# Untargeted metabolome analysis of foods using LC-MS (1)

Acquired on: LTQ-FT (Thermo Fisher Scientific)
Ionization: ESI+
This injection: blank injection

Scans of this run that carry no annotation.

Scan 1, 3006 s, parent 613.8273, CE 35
    595.9774	87
    577.3427	75
    567.9958	24
    541.9150	100
    340.2167	31

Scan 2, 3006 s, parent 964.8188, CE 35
    947.5251	52
    907.9020	86
    896.9646	100

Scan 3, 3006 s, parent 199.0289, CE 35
    181.0494	49
    162.9421	9
    157.9547	100
    134.9265	6
    121.1090	7
    114.0721	6
    110.9542	11
    110.1083	7
    107.0684	13
    99.9812	12
    96.9726	20
    95.0864	7
    82.9229	15
    68.9513	7

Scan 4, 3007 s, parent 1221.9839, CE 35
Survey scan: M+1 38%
    1159.7225	4
    1091.1194	24
    1089.9928	100
    990.0591	82
    979.2146	12
    978.1213	19
    969.9860	4
    890.2772	19
    879.1982	4
    878.0347	7
    779.3940	5
    778.0994	7
    646.2241	6
    534.1179	4

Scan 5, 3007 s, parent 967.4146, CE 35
    907.2828	69
    837.3005	31
    763.7151	100
    518.4180	16
    370.9043	89

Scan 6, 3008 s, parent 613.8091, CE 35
    596.0357	43
    358.2203	100

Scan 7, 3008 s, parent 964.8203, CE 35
    939.6523	100
    920.2822	98

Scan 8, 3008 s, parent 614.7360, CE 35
    596.9678	17
    596.0101	66
    578.2778	30
    527.1752	32
    525.2456	100
    510.5499	27
    451.2836	15

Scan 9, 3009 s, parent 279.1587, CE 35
    262.2668	2
    261.1470	7
    251.0518	2
    238.0333	3
    233.2380	9
    225.2133	2
    221.2516	10
    204.7906	100
    168.8693	4
    166.9567	8
    148.9156	7
    122.9762	3

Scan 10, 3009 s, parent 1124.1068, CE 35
    1038.5615	50
    992.2284	100
    963.2314	42

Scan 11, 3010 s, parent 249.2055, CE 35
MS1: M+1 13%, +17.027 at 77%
    231.1191	13
    220.9268	3
    207.9524	3
    203.1945	4
    193.1567	4
    191.1472	2
    174.9499	7
    173.0052	100
    114.9061	42

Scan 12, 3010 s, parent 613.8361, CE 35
    598.2404	100
    542.9150	65
    501.1518	28
    382.1639	40

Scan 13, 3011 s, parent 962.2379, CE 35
    900.7103	35
    467.0118	77
    448.2717	68
    432.9604	25
    349.8028	100

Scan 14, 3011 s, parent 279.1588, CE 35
    242.9598	13
    234.9642	2
    232.9656	4
    209.0500	9
    204.8820	100
    166.8814	14
    149.0604	14

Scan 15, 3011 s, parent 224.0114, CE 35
    207.0135	29
    205.9913	6
    182.9173	100
    151.9657	2

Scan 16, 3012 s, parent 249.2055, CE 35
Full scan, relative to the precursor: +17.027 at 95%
    231.1749	14
    212.8188	3
    206.8478	4
    205.0411	3
    193.0633	5
    190.7969	5
    172.7932	100
    167.0766	3
    123.0559	4
    101.0565	3

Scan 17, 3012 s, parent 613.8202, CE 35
    595.0932	48
    540.9805	100
    475.9975	48

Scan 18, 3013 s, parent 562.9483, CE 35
    551.2796	46
    544.2503	25
    529.0331	100
    522.0388	32
    502.0189	18
    483.3610	16
    416.2652	10
    319.8899	13
    313.0821	12
    297.2601	18

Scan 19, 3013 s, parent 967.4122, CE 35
    958.5732	59
    950.0073	100
    949.0073	43
    946.6780	57
    870.6962	23
    822.9445	62
    739.3205	35
    502.8006	16

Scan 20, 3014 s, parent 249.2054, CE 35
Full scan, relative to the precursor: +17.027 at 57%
    231.1874	18
    203.1346	11
    190.8039	3
    186.9079	2
    176.1411	5
    175.0307	7
    172.9189	100
    165.0068	2
    136.1290	2
    131.1681	3
    116.9815	11

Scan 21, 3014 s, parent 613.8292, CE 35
    596.2305	100
    595.1651	27

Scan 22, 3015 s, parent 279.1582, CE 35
    260.8236	9
    259.2221	23
    235.0510	4
    224.9016	4
    221.1226	7
    212.9592	6
    204.9698	100
    201.8866	5
    193.9415	4
    177.1695	9
    166.8918	18
    149.0758	31

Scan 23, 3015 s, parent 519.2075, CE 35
    511.3953	100
    510.5074	83
    483.4750	33
    477.8770	21
    473.4405	29
    439.2188	34
    436.2828	16
    347.1246	43
    295.2615	28
    281.1007	26
    262.7570	56

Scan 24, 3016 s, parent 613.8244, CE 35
    567.1196	100
    373.7607	36

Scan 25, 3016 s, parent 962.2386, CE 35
    925.3787	100
    897.5576	32
    383.4426	61

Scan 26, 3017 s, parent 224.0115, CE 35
    207.9486	3
    207.1684	27
    206.0923	7
    192.9751	2
    182.9361	100

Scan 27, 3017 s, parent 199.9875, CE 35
    182.0331	5
    158.9513	100
    97.8962	3

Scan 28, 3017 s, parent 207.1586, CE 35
    189.0493	13
    186.1254	3
    179.0552	7
    165.8488	3
    165.1506	3
    161.0711	6
    151.0804	100
    148.9772	3
    144.8923	41
    132.9662	60
    118.9988	3
    88.9752	13

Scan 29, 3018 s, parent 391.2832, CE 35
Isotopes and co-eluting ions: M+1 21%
    374.7885	22
    374.0254	31
    357.0248	24
    356.1877	12
    329.3695	9
    280.0287	32
    278.8431	44
    261.0238	16
    199.0662	12
    196.9437	18
    168.0555	47
    166.9693	60
    149.9104	67
    148.9751	100

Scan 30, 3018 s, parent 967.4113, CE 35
    931.4672	100
    824.6445	36

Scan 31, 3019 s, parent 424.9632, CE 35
    407.3373	100
    406.1018	8
    398.0027	8
    368.4062	7
    363.1030	14
    325.3560	16
    302.2021	6
    283.3087	8
    278.2526	7
    259.2583	13
    215.1550	8
    165.2148	5
    154.9351	6
    124.9689	10

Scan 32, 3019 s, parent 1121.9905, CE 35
    1121.9824	41
    991.1976	39
    990.0009	100
    970.1677	9
    889.9976	79
    878.0914	30
    789.9766	21
    779.3157	8
    778.1182	34
    767.1718	6
    765.8636	13
    677.9447	17
    634.1641	8
    554.9365	14

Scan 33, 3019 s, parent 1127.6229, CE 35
    1107.4802	100
    464.1765	91

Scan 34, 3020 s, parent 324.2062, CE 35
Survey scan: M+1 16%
    268.1284	100
    212.1497	3

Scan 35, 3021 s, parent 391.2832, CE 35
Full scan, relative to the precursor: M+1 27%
    375.0162	20
    374.0612	41
    343.2308	22
    329.1834	15
    327.3831	11
    280.0104	37
    278.9905	41
    260.3178	28
    245.1679	14
    189.1481	12
    168.1490	13
    166.9272	85
    149.9693	47
    149.0549	100

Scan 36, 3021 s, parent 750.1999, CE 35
    717.5338	100
    714.3132	64
    486.1935	34

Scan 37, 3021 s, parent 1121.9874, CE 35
    1105.9744	5
    1085.1724	7
    991.2048	3
    990.1743	100
    958.4486	12
    898.6964	12
    890.4363	22
    879.0522	20
    806.0836	29
    790.4344	9
    780.2063	7
    777.8578	7
    767.9736	4

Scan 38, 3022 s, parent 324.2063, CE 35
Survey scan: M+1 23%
    268.2292	100
    212.0569	3

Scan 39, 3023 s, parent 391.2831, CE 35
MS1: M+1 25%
    375.1127	12
    374.0587	15
    350.9196	9
    329.0676	18
    325.0805	19
    309.7166	8
    280.0325	46
    278.1192	8
    263.9285	15
    214.9550	8
    167.9820	31
    167.0226	22
    150.0725	63
    149.0520	100

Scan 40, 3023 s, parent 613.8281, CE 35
    596.0117	59
    577.2115	12
    571.0250	100
    568.3967	28
    567.4452	26
    566.7389	48
    517.2445	9
    485.0661	41
    374.8988	41
    359.1843	18

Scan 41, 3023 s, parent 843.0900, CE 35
    783.6703	63
    775.7386	100

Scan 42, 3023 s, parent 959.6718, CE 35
    950.4935	100
    923.7816	74
    712.9188	68
    587.0229	35

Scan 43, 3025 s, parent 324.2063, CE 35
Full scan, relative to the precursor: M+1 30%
    268.1633	100
    212.0994	2

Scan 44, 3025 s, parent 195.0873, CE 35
    177.1452	5
    166.9252	3
    163.1244	4
    153.8463	9
    151.0345	6
    137.9346	100
    132.9156	4

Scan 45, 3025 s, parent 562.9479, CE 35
    553.4140	100
    548.5052	33
    545.1932	28
    544.4146	33
    517.3292	11
    504.1395	39
    492.3887	13
    481.0623	15
    474.2662	54
    454.9299	17
    331.0512	57
    320.0756	30
    247.8511	24

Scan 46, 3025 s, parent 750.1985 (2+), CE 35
    1461.7664	17
    1237.7274	18
    1194.2985	14
    972.6753	100
    714.0062	68
    696.7000	24
    660.0551	40
    659.3471	11
    602.1453	14

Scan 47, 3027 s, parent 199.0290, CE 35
    181.0546	33
    163.0519	5
    157.9812	100
    155.1038	6
    138.9726	6
    128.1075	9
    121.0155	5
    110.9341	13
    106.9815	9
    97.0348	17
    94.9844	8
    82.9576	15
    81.0397	8
    71.9544	5

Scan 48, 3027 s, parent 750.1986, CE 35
    481.1678	18
    355.5626	100

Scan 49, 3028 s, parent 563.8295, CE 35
    537.2385	61
    527.2853	49
    520.7773	100
    518.1675	14
    517.3203	20
    404.7007	55
    385.0792	26
    347.2587	78
    232.9328	37

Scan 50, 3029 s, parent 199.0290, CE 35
    182.0665	5
    181.0634	42
    163.1132	22
    157.9445	100
    128.1173	10
    125.1290	4
    110.9676	18
    109.0985	4
    106.9542	7
    98.0039	5
    97.0617	15
    88.0120	7
    82.9181	16
    80.9789	4

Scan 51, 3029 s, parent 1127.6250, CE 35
    1068.6116	72
    921.3646	100
    489.7015	69

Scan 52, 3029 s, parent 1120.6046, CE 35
    1102.3409	100
    1097.8464	32
    990.1931	10
    929.1437	10
    759.9189	16
    610.1868	10

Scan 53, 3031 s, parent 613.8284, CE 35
    609.0737	26
    596.1050	45
    595.0801	63
    572.5938	44
    523.6004	100

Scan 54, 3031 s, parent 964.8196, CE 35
    921.4250	47
    917.9860	100
    835.9189	30
    447.8168	22

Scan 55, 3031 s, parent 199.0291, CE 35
    181.0075	56
    163.0591	13
    157.9678	100
    154.1325	6
    139.0713	7
    120.9660	14
    117.0573	5
    111.0491	18
    106.9755	10
    96.9572	10
    96.0925	5
    83.0109	10
    73.9226	5
    72.0629	5

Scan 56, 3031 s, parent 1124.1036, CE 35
    1087.6707	28
    667.9986	100
    393.7742	14

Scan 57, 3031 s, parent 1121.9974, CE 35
    1119.2583	8
    990.0217	100
    890.0507	30
    878.0973	24
    810.2220	6
    789.9818	5
    778.2231	36
    678.2090	10
    666.3192	13
    554.0242	14
    533.9238	7
    524.3765	30
    470.1053	8
    420.7158	14

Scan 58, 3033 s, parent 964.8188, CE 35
    304.5529	100

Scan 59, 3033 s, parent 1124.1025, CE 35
    1105.6984	59
    1079.4380	73
    991.5889	28
    990.8975	100
    891.9907	70
    891.0553	19
    881.3900	80
    667.0433	56

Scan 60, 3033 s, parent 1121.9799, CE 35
    991.2074	24
    990.0215	100
    970.1290	5
    891.0033	18
    890.1473	46
    879.1003	5
    791.0509	8
    778.0751	11
    765.9312	5
    730.7732	9
    724.0280	3
    566.9978	2
    509.9729	5
    471.0636	5
